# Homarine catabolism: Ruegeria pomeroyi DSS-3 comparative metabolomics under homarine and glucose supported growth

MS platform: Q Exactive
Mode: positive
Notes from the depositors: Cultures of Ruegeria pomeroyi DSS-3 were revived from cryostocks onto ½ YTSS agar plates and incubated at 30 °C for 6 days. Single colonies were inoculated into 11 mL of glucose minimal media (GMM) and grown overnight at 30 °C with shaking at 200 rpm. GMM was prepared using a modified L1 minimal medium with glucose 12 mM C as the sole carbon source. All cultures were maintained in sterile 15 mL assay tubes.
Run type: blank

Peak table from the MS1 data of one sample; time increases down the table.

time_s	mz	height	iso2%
478	166.1075	2.5e4	-
478	103.9561	2.3e4	-
478	76.0764	2.2e4	-
478	162.1278	1.8e4	-
479	124.8975	9.2e4	-
479	291.0696	1.9e4	-
480	137.0459	1.4e5	-
480	81.0454	1.4e5	-
480	208.1160	1.4e5	-
480	191.0895	1.1e5	-
480	212.1434	3.9e4	-
480	276.1418	3.7e4	-
480	329.2798	3.4e4	-
480	164.1364	2.3e4	-
480	97.0653	2.3e4	-
481	109.0764	2.7e4	-
481	211.1694	2.5e4	-
481	371.3266	2.1e4	-
482	317.1293	6.2e4	-
482	318.1634	3.7e4	-
482	205.0973	2.0e4	-
482	87.0923	1.9e4	-
482	355.3680	1.8e4	-
483	81.0453	1.0e5	-
483	190.0937	6.0e4	-
483	340.1453	3.3e4	-
484	148.1121	3.0e4	-
484	148.0394	2.0e4	-
484	233.9148	1.7e4	-
485	100.0398	4.2e4	-
485	137.1303	3.5e4	-
485	680.4801	1.8e4	-
486	138.1365	1.3e5	-
486	269.1094	3.1e4	-
486	509.7511	2.0e4	-
486	189.1234	1.8e4	-
487	93.1378	1.1e5	-
487	608.7009	2.4e4	-
487	142.1170	2.0e4	-
487	262.1435	1.7e4	-
488	284.0867	1.3e5	-
488	92.1315	3.9e4	-
488	603.7458	3.0e4	-
488	508.7913	2.9e4	-
488	513.7467	2.7e4	-
488	304.1841	1.9e4	-
488	224.1645	1.7e4	-
489	83.0862	4.7e4	-
489	166.0500	4.1e4	-
489	188.1282	1.9e4	-
490	95.0245	1.4e5	-
490	199.0377	1.3e5	-
490	203.0366	2.2e4	-
490	286.2374	1.7e4	-
490	150.1026	1.6e4	-
491	81.0454	1.0e5	-
491	433.2016	6.8e4	-
491	607.7414	2.9e4	-
491	455.1833	1.9e4	-
491	167.1067	1.9e4	-
492	186.0987	8.6e4	-
492	169.0908	2.3e4	-
492	122.5473	2.0e4	-
493	329.1293	7.1e4	-
493	167.0540	7.0e4	-
493	208.1405	5.4e4	-
493	146.0691	5.0e4	-
493	224.9982	2.0e4	-
493	239.0864	1.6e4	-
493	217.1042	4.6e4	-
493	116.9848	4.4e4	-
493	114.9868	3.7e4	-
493	506.7935	3.5e4	-
493	286.9726	3.2e4	-
493	195.1223	3.2e4	-
493	85.0403	3.0e4	-
493	103.0506	2.5e4	-
493	451.0457	1.8e4	-
493	136.0870	1.6e4	-
493	186.1127	1.6e4	-
494	186.0617	6.2e4	-
494	221.1358	4.9e4	-
494	396.1524	4.5e4	-
494	266.1459	4.1e4	-
494	312.8878	3.3e4	-
494	263.0418	2.5e4	-
494	226.9961	2.3e4	-
494	247.1278	2.3e4	-
494	244.2636	2.2e4	-
494	307.1474	1.8e4	-
494	500.0582	1.8e4	-
494	449.0479	1.7e4	-
495	197.0397	1.4e5	-
495	315.3007	2.4e4	-
495	612.6970	2.1e4	-
495	164.0796	1.6e4	-
496	605.7438	3.9e4	-
496	288.9706	2.9e4	-
497	110.0604	2.3e4	-
497	137.0823	1.8e4	-
498	95.0860	3.1e4	-
498	610.6988	2.7e4	-
498	184.2060	2.5e4	-
499	310.8898	2.8e4	-
499	211.1051	1.9e4	-
500	262.1257	3.3e4	-
500	146.0811	2.1e4	-
501	258.1310	6.2e4	-
501	162.1125	2.8e4	-
501	511.7487	2.4e4	-
501	316.2847	2.2e4	-
501	278.2025	1.9e4	-
502	402.1955	3.3e4	-
502	424.1773	2.9e4	-
502	299.2217	2.1e4	-
502	505.2338	1.8e4	-
502	124.0413	1.8e4	-
502	371.3268	1.6e4	-
503	142.0801	3.0e4	-
503	200.1024	1.9e4	-
503	227.2006	1.7e4	-
504	298.1234	1.9e5	-
504	257.0969	4.3e4	-
504	315.8454	2.4e4	-
504	314.0973	2.1e4	-
504	227.9803	1.9e4	-
504	126.0528	1.9e4	-
505	134.0813	1.9e4	-
506	270.0921	9.1e4	-
506	141.0659	3.7e4	-
507	112.0509	1.5e5	-
507	159.0765	4.4e4	-
507	165.9239	4.0e4	-
508	72.0815	1.6e5	-
508	70.0658	9.0e4	-
508	248.1103	4.9e4	-
508	85.0515	3.9e4	-
508	111.0669	3.0e4	-
508	86.0970	2.8e4	-
508	183.1857	2.1e4	-
508	137.1074	1.8e4	-
509	112.0621	1.2e5	-
509	96.0561	5.7e4	-
509	97.0401	5.5e4	-
509	96.0449	5.1e4	-
509	107.0608	3.9e4	-
509	167.9219	3.8e4	-
509	128.0708	2.7e4	-
509	84.0814	1.9e4	-
509	137.0570	1.9e4	-
509	121.0762	1.8e4	-
509	117.1025	1.7e4	-
509	121.0510	1.7e4	-
509	150.0914	1.7e4	-
510	157.0721	9.4e4	-
510	193.0932	5.0e4	-
510	231.0491	4.1e4	-
510	120.0558	3.2e4	-
510	119.0836	2.3e4	-
510	97.0514	2.1e4	-
511	175.0826	4.8e4	-
511	127.0503	2.3e4	-
512	95.0497	1.7e4	-
512	120.0810	1.7e4	-
513	418.1904	2.2e4	-
514	126.8954	1.7e5	-
514	315.0924	2.7e4	-
514	396.9161	2.0e4	-
514	266.0748	1.9e4	-
514	67.0298	1.7e4	-
514	226.0533	1.7e4	-
514	188.0319	1.6e4	-
515	112.0872	6.1e4	-
515	229.1156	4.8e4	-
515	140.8713	3.9e4	-
515	143.1544	3.1e4	-
515	166.0645	3.0e4	-
515	120.0657	2.6e4	-
515	182.0480	2.5e4	-
515	147.0804	2.1e4	-
515	256.2272	1.8e4	-
516	124.8975	1.8e5	-
516	244.0930	1.5e5	-
516	261.1210	7.5e4	-
516	337.9829	5.6e4	-
516	381.1716	3.2e4	-
516	127.0616	2.2e4	-
516	391.9606	1.8e4	-
516	330.7117	1.6e4	-
517	142.8693	4.3e4	-
517	128.1435	3.6e4	-
517	102.0343	3.3e4	-
517	440.1725	2.9e4	-
517	383.1508	2.0e4	-
517	133.0612	1.9e4	-
517	188.1282	1.7e4	-
518	335.9850	6.0e4	-
518	90.0555	3.1e4	-
518	62.9825	2.8e4	-
518	162.0762	2.8e4	-
